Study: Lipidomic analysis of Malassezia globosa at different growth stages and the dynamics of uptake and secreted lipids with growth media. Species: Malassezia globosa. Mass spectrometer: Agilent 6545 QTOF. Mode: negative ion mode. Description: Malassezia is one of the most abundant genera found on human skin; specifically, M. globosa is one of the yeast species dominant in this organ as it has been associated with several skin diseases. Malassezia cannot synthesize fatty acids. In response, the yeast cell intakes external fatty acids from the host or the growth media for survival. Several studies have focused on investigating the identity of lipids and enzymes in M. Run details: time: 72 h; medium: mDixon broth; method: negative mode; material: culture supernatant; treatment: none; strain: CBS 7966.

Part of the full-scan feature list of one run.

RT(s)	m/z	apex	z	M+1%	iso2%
1009	443.319	9.7e2	-	-	-
1010	249.021	2.0e3	-	-	-
1010	139.007	2.1e3	-	-	-
1010	182.989	1.2e3	-	-	-
1011	218.929	2.0e3	-	-	-
1011	206.014	1.6e3	-	-	-
1012	1227.283	1.5e3	1	107	93
1012	146.012	2.0e3	-	-	-
1014	162.007	1.2e3	-	-	-
1014	490.318	1.1e3	-	-	-
1015	474.313	9.6e2	-	-	-
1015	263.035	1.3e3	-	-	-
1016	176.005	9.4e2	-	-	-
1016	155.017	1.0e3	-	-	-
1016	1197.237	9.4e2	1	85	83
1016	129.003	1.2e3	-	-	-
1017	109.041	9.5e2	-	-	-
1017	193.011	1.3e3	-	-	-
1020	501.308	1.0e3	-	-	-
1020	418.324	1.1e3	-	-	-
1021	202.001	1.4e3	-	-	-
1021	189.022	1.1e3	-	-	-
1021	235.023	1.3e3	-	-	-
1021	1182.298	9.7e2	1	66	52
1022	461.330	1.4e3	-	-	-
1022	107.025	1.3e3	-	-	-
1022	193.011	9.7e2	-	-	-
1023	234.026	1.6e3	-	-	-
1023	513.329	2.1e3	-	-	-
1023	1181.295	1.2e3	-	-	-
1023	533.316	9.4e2	-	-	-
1024	173.009	1.2e3	-	-	-
1024	176.020	1.4e3	-	-	-
1025	104.021	9.3e2	-	-	-
1025	231.011	9.4e2	-	-	-
1025	517.322	1.8e3	-	-	-
1026	460.332	9.6e2	-	-	-
1027	415.322	1.2e3	-	-	-
1027	284.269	1.4e3	-	-	-
1027	246.065	1.1e3	-	-	-
1028	527.449	1.1e3	-	-	-
1028	132.867	1.3e3	-	-	-
1029	148.008	2.1e3	-	-	-
1029	461.329	1.2e3	-	-	-
1030	165.041	9.9e2	-	-	-
1030	714.627	1.4e3	-	-	-
1031	104.001	1.5e3	-	-	-
1031	490.316	1.0e3	1	52	-
1031	161.004	1.1e3	-	-	-
1032	557.369	9.9e2	-	-	-
1032	193.009	1.1e3	-	-	-
1032	430.307	1.0e3	-	-	-
1033	474.311	1.1e3	-	-	-
1033	221.024	9.8e2	-	-	-
1034	160.009	1.0e3	-	-	-
1034	557.335	9.6e2	-	-	-
1035	263.035	1.0e3	-	-	-
1035	247.026	1.3e3	-	-	-
1036	246.065	1.3e3	-	-	-
1037	149.004	1.6e3	-	-	-
1037	162.007	1.2e3	-	-	-
1037	161.005	1.1e3	-	-	-
1037	221.009	9.3e2	-	-	-
1038	475.309	9.5e2	-	-	-
1038	125.900	9.4e2	-	-	-
1038	248.025	1.7e3	-	-	-
1038	128.001	1.5e3	-	-	-
1038	490.327	9.3e2	-	-	-
1039	503.322	1.2e3	-	-	-
1039	326.189	1.0e3	-	-	-
1040	335.013	1.5e3	-	-	-
1040	234.027	1.5e3	-	-	-
1040	177.017	9.8e2	-	-	-
1041	461.330	1.3e3	-	-	-
1041	218.053	1.0e3	-	-	-
1042	415.325	1.2e3	-	-	-
1042	192.015	1.1e3	-	-	-
1043	177.002	1.5e3	-	-	-
1044	156.014	1.4e3	-	-	-
1045	201.056	1.1e3	-	-	-
1045	231.011	9.4e2	-	-	-
1045	112.007	1.8e3	-	-	-
1046	174.024	9.4e2	-	-	-
1046	501.325	9.8e2	-	-	-
1046	218.053	9.7e2	-	-	-
1046	532.320	1.9e3	-	-	-
1046	326.189	9.5e2	-	-	-
1048	265.149	1.5e3	-	-	-
1048	462.312	1.0e3	-	-	-
1048	505.319	9.3e2	-	-	-
1049	201.022	2.1e3	-	-	-
1049	247.062	1.4e3	-	-	-
1049	428.307	9.3e2	-	-	-
1051	503.322	1.1e3	-	-	-
1051	461.330	1.1e3	-	-	-
1051	443.320	1.2e3	1	42	-
1051	182.988	9.8e2	-	-	-
1052	560.331	9.3e2	-	-	-
1052	249.021	1.8e3	-	-	-
1052	105.017	1.4e3	-	-	-
